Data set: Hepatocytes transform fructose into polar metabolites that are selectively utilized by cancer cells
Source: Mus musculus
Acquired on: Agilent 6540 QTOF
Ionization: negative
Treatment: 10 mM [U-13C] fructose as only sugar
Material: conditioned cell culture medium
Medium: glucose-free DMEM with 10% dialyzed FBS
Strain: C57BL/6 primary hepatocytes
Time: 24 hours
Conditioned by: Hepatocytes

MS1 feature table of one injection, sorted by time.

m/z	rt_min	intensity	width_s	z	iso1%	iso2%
180.837	9.38	5.8e2	12	-	-	-
173.964	9.38	5.7e2	13	-	-	-
182.934	9.39	1.0e3	14	-	-	-
117.020	9.39	8.9e2	6	-	-	-
104.005	9.39	6.7e2	8	-	-	-
284.272	9.39	6.4e2	31	-	-	-
92.035	9.41	8.4e2	22	-	-	-
328.032	9.41	7.6e2	18	-	-	-
214.839	9.41	7.4e2	11	-	-	-
194.908	9.43	1.2e3	45	-	-	-
89.024	9.43	1.1e3	14	-	-	-
388.974	9.43	1.0e3	57	-	-	-
78.961	9.43	6.0e2	17	-	-	-
174.039	9.44	8.7e2	12	-	-	-
180.993	9.44	6.8e2	15	-	-	-
444.977	9.46	1.2e3	17	-	-	-
177.043	9.46	1.1e3	21	-	-	-
179.054	9.46	9.1e2	9	-	-	-
340.989	9.46	6.5e2	18	-	-	-
247.094	9.46	6.2e2	9	-	-	-
194.991	9.49	1.9e3	31	-	-	-
185.081	9.49	1.3e3	16	-	-	-
104.001	9.49	1.1e3	41	-	-	-
982.006	9.49	9.4e2	87	-	-	-
237.129	9.49	7.9e2	17	-	-	-
256.240	9.49	7.9e2	32	-	-	-
330.910	9.49	6.7e2	14	-	-	-
544.976	9.49	6.1e2	21	-	-	-
342.124	9.49	6.0e2	6	-	-	-
208.937	9.51	7.5e2	34	-	-	-
159.032	9.53	1.6e3	17	-	-	-
338.911	9.53	9.0e2	57	-	-	-
134.867	9.53	8.1e2	22	-	-	-
210.983	9.53	7.1e2	13	-	-	-
119.037	9.54	6.4e2	7	-	-	-
118.996	9.54	6.1e2	5	-	-	-
350.870	9.54	6.0e2	17	-	-	-
134.032	9.54	5.8e2	12	-	-	-
235.957	9.56	1.8e3	23	-	-	-
294.182	9.56	1.0e3	27	-	-	-
175.960	9.56	7.2e2	12	-	-	-
173.961	9.56	6.6e2	6	-	-	-
165.032	9.58	1.3e3	46	-	-	-
138.989	9.59	1.5e3	16	-	-	-
150.999	9.59	1.4e3	101	-	-	-
242.054	9.59	9.3e2	9	-	-	-
182.991	9.59	9.3e2	15	-	-	-
212.913	9.59	7.3e2	8	-	-	-
324.981	9.61	1.9e3	137	-	-	-
140.985	9.61	1.3e3	35	-	-	-
158.993	9.61	8.3e2	31	-	-	-
176.961	9.61	6.9e2	22	-	-	-
167.058	9.61	5.8e2	13	-	-	-
288.974	9.63	1.3e3	27	-	-	-
370.085	9.63	7.4e2	9	-	-	-
212.837	9.63	6.5e2	47	-	-	-
189.039	9.64	1.4e3	25	-	-	-
174.043	9.64	1.0e3	9	-	-	-
215.039	9.64	8.5e2	6	-	-	-
116.057	9.64	7.9e2	11	-	-	-
214.836	9.64	7.4e2	14	-	-	-
683.273	9.64	6.7e2	27	-	-	-
239.140	9.64	5.8e2	8	-	-	-
376.110	9.64	5.6e2	10	-	-	-
177.045	9.66	1.4e3	12	-	-	-
95.064	9.66	9.0e2	11	-	-	-
272.985	9.66	5.6e2	18	-	-	-
241.003	9.68	7.0e2	8	-	-	-
148.039	9.68	6.6e2	21	-	-	-
272.991	9.68	6.0e2	7	-	-	-
366.997	9.69	2.0e3	12	-	-	-
179.058	9.69	8.7e2	13	-	-	-
544.969	9.69	7.0e2	9	-	-	-
224.029	9.71	1.5e3	11	-	-	-
280.991	9.73	1.1e3	39	-	-	-
444.979	9.74	1.4e3	41	-	-	-
149.040	9.74	1.3e3	9	-	-	-
182.937	9.74	8.6e2	10	-	-	-
322.988	9.74	6.3e2	5	-	-	-
105.937	9.78	1.4e3	41	-	-	-
203.057	9.78	8.8e2	18	-	-	-
149.007	9.78	7.5e2	8	-	-	-
284.272	9.78	5.6e2	15	-	-	-
759.192	9.79	9.8e2	9	-	-	-
87.009	9.79	6.8e2	22	-	-	-
174.900	9.79	5.7e2	5	-	-	-
194.992	9.81	1.8e3	28	-	-	-
176.847	9.81	8.4e2	17	-	-	-
185.077	9.81	7.5e2	8	-	-	-
134.870	9.81	6.0e2	8	-	-	-
235.958	9.83	2.0e3	13	-	-	-
177.042	9.83	1.9e3	38	-	-	-
138.991	9.83	1.7e3	20	-	-	-
185.083	9.83	9.2e2	11	-	-	-
178.846	9.83	8.7e2	7	-	-	-
257.944	9.83	7.9e2	39	-	-	-
205.069	9.83	6.8e2	14	-	-	-
428.839	9.83	6.2e2	22	-	-	-
182.933	9.83	6.0e2	6	-	-	-
60.011	9.83	5.9e2	28	-	-	-
